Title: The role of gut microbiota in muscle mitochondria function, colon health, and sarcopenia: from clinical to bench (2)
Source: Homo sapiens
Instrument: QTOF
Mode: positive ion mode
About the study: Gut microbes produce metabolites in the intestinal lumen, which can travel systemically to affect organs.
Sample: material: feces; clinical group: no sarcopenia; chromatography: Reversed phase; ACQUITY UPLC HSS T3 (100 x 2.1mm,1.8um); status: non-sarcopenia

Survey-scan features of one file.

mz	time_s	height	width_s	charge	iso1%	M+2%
102.1	76	3.4e2	7	-	-	-
295.1	76	3.0e2	6	-	-	-
206.1	77	1.6e3	3	-	-	-
382.1	77	1.3e3	4	1	26	-
171.1	77	8.8e2	6	-	-	-
251.1	77	6.0e2	4	-	-	-
269.1	77	5.0e2	6	-	-	-
211.1	77	4.4e2	18	-	-	-
297.1	77	4.0e2	5	-	-	-
295.2	77	3.6e2	3	-	-	-
167.1	77	3.0e2	5	-	-	-
224.1	77	2.7e2	3	-	-	-
186.0	77	1.2e3	3	-	-	-
173.1	77	9.2e2	3	-	-	-
269.1	78	1.7e3	4	-	-	-
307.0	78	1.5e3	4	-	-	-
71.0	78	5.5e2	6	-	-	-
239.1	78	5.3e2	10	-	-	-
176.1	78	5.1e2	16	-	-	-
211.1	78	3.5e2	6	-	-	-
110.0	78	3.1e2	4	-	-	-
237.1	78	3.0e2	5	-	-	-
82.0	78	2.8e2	3	-	-	-
255.2	78	1.1e3	4	-	-	-
114.1	78	1.0e3	5	-	-	-
173.1	78	5.7e2	5	-	-	-
265.1	78	4.6e2	12	-	-	-
113.0	78	3.9e2	3	-	-	-
257.1	78	3.9e2	5	-	-	-
184.1	78	3.6e2	6	-	-	-
122.1	78	2.3e2	5	-	-	-
128.1	79	9.1e2	9	-	-	-
181.1	79	5.3e2	5	-	-	-
332.2	79	4.3e2	5	-	-	-
194.1	79	3.7e2	6	-	-	-
306.1	79	3.2e2	5	-	-	-
284.1	79	1.3e3	4	1	26	-
173.2	79	1.2e3	4	-	-	-
342.2	79	4.6e2	5	-	-	-
193.1	79	4.0e2	7	-	-	-
222.1	79	3.2e2	5	-	-	-
241.2	79	2.8e2	3	-	-	-
198.1	80	6.1e2	8	-	-	-
242.1	80	5.7e2	10	-	-	-
298.1	80	2.5e2	4	-	-	-
259.0	80	2.4e2	4	-	-	-
267.1	80	1.8e3	7	-	-	-
70.1	80	1.6e3	12	-	-	-
212.1	80	1.1e3	7	-	-	-
328.1	80	1.1e3	5	-	-	-
329.1	80	7.5e2	4	-	-	-
258.1	80	6.1e2	6	-	-	-
228.1	80	5.6e2	5	-	-	-
191.0	80	3.5e2	8	-	-	-
116.0	80	3.0e2	2	-	-	-
270.1	80	3.0e2	3	-	-	-
154.1	81	1.5e3	6	-	-	-
186.1	81	8.7e2	5	-	-	-
125.1	81	3.5e2	4	-	-	-
172.1	81	3.3e2	5	-	-	-
168.1	81	1.5e3	4	-	-	-
214.1	81	9.9e2	8	-	-	-
114.1	81	5.9e2	10	-	-	-
221.1	81	5.4e2	12	-	-	-
193.1	81	4.2e2	7	-	-	-
297.1	81	3.5e2	5	-	-	-
290.0	81	3.2e2	5	-	-	-
98.1	82	1.2e3	8	-	-	-
227.1	82	5.8e2	16	-	-	-
264.1	82	5.1e2	4	-	-	-
83.0	82	3.8e2	7	-	-	-
140.1	82	2.7e2	3	-	-	-
240.1	82	1.3e3	5	-	-	-
230.1	82	1.0e3	5	-	-	-
234.1	82	7.5e2	5	-	-	-
252.1	82	6.2e2	4	-	-	-
206.1	82	3.6e2	2	-	-	-
284.1	82	2.7e2	8	-	-	-
150.1	83	4.8e2	11	-	-	-
141.0	83	4.8e2	6	-	-	-
286.1	83	4.2e2	8	-	-	-
143.0	83	7.2e2	10	-	-	-
126.1	83	5.0e2	3	-	-	-
242.1	83	3.1e2	6	-	-	-
111.0	84	1.4e3	6	-	-	-
162.1	84	5.5e2	8	-	-	-
300.1	84	4.9e2	16	-	-	-
163.1	84	4.4e2	2	-	-	-
199.1	84	4.1e2	4	-	-	-
190.1	84	3.3e2	10	-	-	-
215.1	84	2.8e2	4	-	-	-
258.1	84	1.7e3	7	-	-	-
168.1	84	1.5e3	5	-	-	-
272.1	84	3.6e2	8	-	-	-
229.1	85	1.4e3	4	-	-	-
123.0	85	4.8e2	3	-	-	-
186.1	85	4.5e2	6	-	-	-
251.1	85	3.2e2	10	-	-	-
72.1	85	1.6e3	8	-	-	-
154.1	85	1.0e3	3	-	-	-
